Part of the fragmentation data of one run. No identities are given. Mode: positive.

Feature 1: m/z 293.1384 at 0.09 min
107.0856;47 145.1017;56 159.1175;73 187.1117;73 201.0913;51 201.1279;62 229.1226;80 233.1176;52 247.1324;100 275.1284;95

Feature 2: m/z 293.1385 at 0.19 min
119.0855;56 145.1017;72 159.1170;62 173.0964;65 187.1119;81 201.1274;64 215.1072;60 229.1224;93 247.1323;88 275.1291;100

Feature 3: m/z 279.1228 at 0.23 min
133.1012;34 145.1009;39 149.0234;100 173.0965;49 187.1121;51 215.1073;44 233.1167;65 233.1536;41 261.1104;47 261.1480;40

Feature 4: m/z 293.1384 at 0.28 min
119.0855;43 159.1172;65 173.0964;49 187.1118;74 201.1275;54 215.1072;50 229.1220;76 233.1149;43 247.1322;91 275.1289;100

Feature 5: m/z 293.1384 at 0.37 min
119.0858;53 133.1012;55 145.1013;53 159.1171;88 173.0963;53 187.1124;69 215.1073;59 229.1226;75 247.1328;99 275.1303;100

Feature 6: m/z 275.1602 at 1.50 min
139.0867;100 141.1024;20 154.0865;24 163.0869;32 181.0974;45 183.1146;8 215.1401;16 233.1501;26 257.1506;9 275.1628;56

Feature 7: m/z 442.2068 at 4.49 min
315.1238;40 343.1186;43 343.1557;38 361.1293;65 379.1403;49 389.1237;62 389.1622;56 407.1346;100 407.1754;48 425.1390;50

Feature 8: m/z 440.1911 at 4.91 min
313.1409;32 341.1354;40 345.1312;27 359.1462;66 377.1577;36 387.1409;66 405.1121;31 405.1515;100 423.1703;57 440.1964;62

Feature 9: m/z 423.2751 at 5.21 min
80.0546;12 87.0442;12 89.0598;100 102.0677;12 124.0810;8 133.0860;59 155.0988;7 177.1123;21 199.1254;6 221.1381;8

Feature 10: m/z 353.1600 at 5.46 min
187.1118;63 229.1227;80 243.1382;66 271.1332;74 275.1288;61 289.1441;93 317.1388;88 335.1502;100 336.1492;89 353.1626;68

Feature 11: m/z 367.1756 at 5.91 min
215.1071;64 229.1225;67 243.1384;69 271.1333;68 285.1487;69 289.1442;67 303.1596;87 331.1547;85 349.1654;100 350.1660;87

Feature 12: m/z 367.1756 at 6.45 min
117.0910;69 229.1228;70 243.1383;67 271.1341;74 289.1450;66 303.1604;72 331.1551;77 332.1582;66 349.1665;100 350.1677;90

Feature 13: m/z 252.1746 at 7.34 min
149.0599;49 179.0704;13 220.1335;46 252.1770;100

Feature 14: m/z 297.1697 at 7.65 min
133.1012;75 161.1326;86 173.1328;70 175.1482;60 201.1274;79 219.1381;87 247.1329;65 267.1593;65 279.1591;100 297.1681;78

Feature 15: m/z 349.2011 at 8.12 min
107.0856;56 109.0649;40 119.0856;44 133.1012;40 151.0755;48 285.1852;41 313.1800;47 331.1542;43 331.1909;80 349.1975;100

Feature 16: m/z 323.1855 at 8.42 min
95.0855;39 107.0856;43 119.0856;41 159.1168;39 187.1120;48 245.1538;45 261.1852;67 287.1644;46 305.1751;100 323.1813;75

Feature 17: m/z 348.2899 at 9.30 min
85.1013;15 88.0758;6 100.0757;6 135.0805;7 163.1119;2 222.1491;10 261.2216;12 330.3161;1 331.1902;2 348.2922;100

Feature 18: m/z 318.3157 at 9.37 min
113.0597;100 318.3154;69

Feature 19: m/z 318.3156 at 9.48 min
113.0597;100 318.3156;78

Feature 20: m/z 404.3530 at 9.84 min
85.0286;100 86.0319;40 87.0327;42 88.0360;10 345.2807;9 404.3553;83

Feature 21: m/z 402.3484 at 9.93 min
85.0286;100 86.0319;22 343.2757;7 402.3491;57

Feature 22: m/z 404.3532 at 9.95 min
85.0286;100 86.0319;39 87.0326;41 88.0360;9 345.2807;9 404.3550;92

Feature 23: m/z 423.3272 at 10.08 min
95.0857;4 107.0104;10 364.2544;100

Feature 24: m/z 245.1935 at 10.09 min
77.0058;77 81.0701;21 83.0857;100 85.1013;38 91.0213;39 97.1012;57 105.0370;53 111.1169;29 119.0526;33 133.0701;26

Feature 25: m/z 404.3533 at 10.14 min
85.0286;100 86.0319;40 87.0326;41 88.0360;9 345.2808;10 386.3787;7

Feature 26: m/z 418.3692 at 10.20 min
99.0441;100 100.0474;48 101.0483;34 102.0515;9 418.3705;46

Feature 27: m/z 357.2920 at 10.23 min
99.0442;100 100.0475;32 298.2830;5

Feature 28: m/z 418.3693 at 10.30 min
99.0442;100 100.0475;49 101.0483;34 102.0516;9 359.2965;4 418.3718;50

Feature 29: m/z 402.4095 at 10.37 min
85.0286;100 86.0319;22 343.2756;7 402.4084;21

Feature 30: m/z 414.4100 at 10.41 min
99.0441;100 414.4090;98

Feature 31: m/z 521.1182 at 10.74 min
121.0649;12 223.0639;72 225.0432;79 227.0224;14 281.0512;10 283.0306;6 299.0621;100

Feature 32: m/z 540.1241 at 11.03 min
91.0575;40 167.0556;18 223.0638;15 225.0431;27 299.0620;100 344.9768;28 359.0289;19 415.0371;37 418.9955;94 489.0560;26

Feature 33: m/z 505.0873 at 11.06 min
91.0574;36 149.0450;14 167.0555;23 299.0620;18 400.9844;14 402.9643;13 418.9955;100 489.0559;6

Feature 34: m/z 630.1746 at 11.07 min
91.0574;31 223.0638;40 225.0430;31 281.0510;13 285.0098;30 297.0826;15 299.0619;100 355.0701;98 359.0287;13 373.0808;14

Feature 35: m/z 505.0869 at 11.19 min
91.0575;31 149.0451;11 167.0556;21 299.0619;20 400.9845;13 402.9646;12 418.9957;100 489.0557;6

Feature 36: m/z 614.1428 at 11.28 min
91.0574;61 167.0556;26 223.0638;35 225.0431;29 299.0620;100 344.9768;34 355.0702;37 359.0288;45 415.0370;48 418.9955;28

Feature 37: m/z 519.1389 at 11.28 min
91.0575;24 149.0450;23 167.0556;33 239.0951;10 281.0517;12 283.0302;10 299.0622;100 344.9771;24 359.0290;14 415.0368;13

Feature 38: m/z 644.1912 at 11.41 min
91.0575;17 223.0638;24 225.0432;19 237.0796;49 281.0511;12 285.0101;17 297.0823;15 299.0620;100 355.0703;66 373.0817;11

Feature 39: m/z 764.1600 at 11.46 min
91.0574;100 223.0639;59 225.0432;51 299.0620;82 344.9768;69 355.0702;46 359.0289;36 415.0371;96 418.9956;90 489.0557;59

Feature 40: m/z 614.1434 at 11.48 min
91.0574;70 149.0450;34 167.0555;62 299.0620;100 355.0702;31 359.0287;34 418.9955;34 475.0037;42 493.0144;16 563.0745;20

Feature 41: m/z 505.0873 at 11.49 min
91.0575;32 149.0450;11 167.0557;20 299.0620;16 400.9843;12 402.9647;12 418.9957;100 489.0571;5

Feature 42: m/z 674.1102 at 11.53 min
91.0575;55 149.0450;38 167.0556;83 225.0431;13 299.0622;15 418.9955;32 460.9513;17 534.9705;100 552.9810;30 623.0419;29

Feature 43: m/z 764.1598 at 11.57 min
91.0575;100 167.0554;30 223.0640;60 225.0433;70 299.0620;92 344.9768;62 355.0698;29 415.0370;71 418.9956;72 489.0557;42

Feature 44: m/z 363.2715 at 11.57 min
149.0235;100 363.2723;69

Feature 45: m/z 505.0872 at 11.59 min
91.0575;32 149.0450;11 167.0556;21 299.0621;35 400.9841;11 402.9653;12 418.9957;100 489.0574;4

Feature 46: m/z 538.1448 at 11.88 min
223.0639;84 225.0431;71 227.0224;14 281.0510;11 283.0305;4 297.0827;5 299.0620;100

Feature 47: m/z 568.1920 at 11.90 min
91.0574;43 167.0556;20 223.0638;33 225.0431;18 237.0795;84 285.0099;30 299.0620;100 355.0702;65 359.0287;14 371.1016;22

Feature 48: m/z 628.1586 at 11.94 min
91.0575;100 149.0450;48 167.0556;87 223.0640;33 225.0431;35 299.0621;91 355.0704;45 359.0289;59 418.9957;46 475.0038;58

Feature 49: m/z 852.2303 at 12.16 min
91.0575;55 167.0557;17 223.0639;67 225.0432;43 285.0099;40 299.0621;90 355.0703;100 359.0289;56 371.1017;28 429.0892;38

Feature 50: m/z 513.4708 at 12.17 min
85.0286;100 342.2723;20 513.4707;89

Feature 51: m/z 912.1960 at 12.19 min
91.0575;100 167.0555;43 223.0639;51 225.0431;46 299.0620;80 355.0705;71 359.0289;52 415.0375;32 418.9956;88 489.0563;40

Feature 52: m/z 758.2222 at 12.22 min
91.0575;38 149.0451;17 167.0557;35 225.0433;19 239.0952;24 299.0622;100 344.9772;18 355.0704;16 359.0290;40 429.0892;14

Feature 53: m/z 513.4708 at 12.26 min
85.0286;100 342.2724;16 513.4711;69

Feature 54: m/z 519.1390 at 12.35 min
91.0574;22 149.0450;21 167.0556;33 239.0953;8 281.0511;13 283.0308;9 299.0620;100 344.9767;23 359.0289;9 415.0368;12

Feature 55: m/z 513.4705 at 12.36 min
85.0286;100 342.2725;14 513.4708;60

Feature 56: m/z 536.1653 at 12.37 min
91.0574;13 149.0450;23 167.0555;31 239.0951;8 281.0511;14 283.0306;8 299.0619;100 344.9767;19 359.0288;9 415.0370;12

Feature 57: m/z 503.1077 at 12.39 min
91.0574;26 149.0451;29 167.0557;51 239.0946;9 281.0511;11 283.0314;10 299.0620;100 344.9769;33 359.0291;13 415.0367;19

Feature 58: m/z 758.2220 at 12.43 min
91.0575;45 149.0451;20 167.0558;35 225.0436;22 239.0953;23 299.0622;100 344.9770;15 359.0290;45 415.0368;14 429.0889;14

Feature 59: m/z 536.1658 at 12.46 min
91.0574;15 149.0450;17 167.0556;29 239.0951;8 281.0511;13 283.0306;6 299.0620;100 344.9768;18 359.0289;9 415.0370;14

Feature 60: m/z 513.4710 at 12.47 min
85.0286;100 342.2722;16 513.4709;75

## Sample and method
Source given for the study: environmental samples
MS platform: Q Exactive
Study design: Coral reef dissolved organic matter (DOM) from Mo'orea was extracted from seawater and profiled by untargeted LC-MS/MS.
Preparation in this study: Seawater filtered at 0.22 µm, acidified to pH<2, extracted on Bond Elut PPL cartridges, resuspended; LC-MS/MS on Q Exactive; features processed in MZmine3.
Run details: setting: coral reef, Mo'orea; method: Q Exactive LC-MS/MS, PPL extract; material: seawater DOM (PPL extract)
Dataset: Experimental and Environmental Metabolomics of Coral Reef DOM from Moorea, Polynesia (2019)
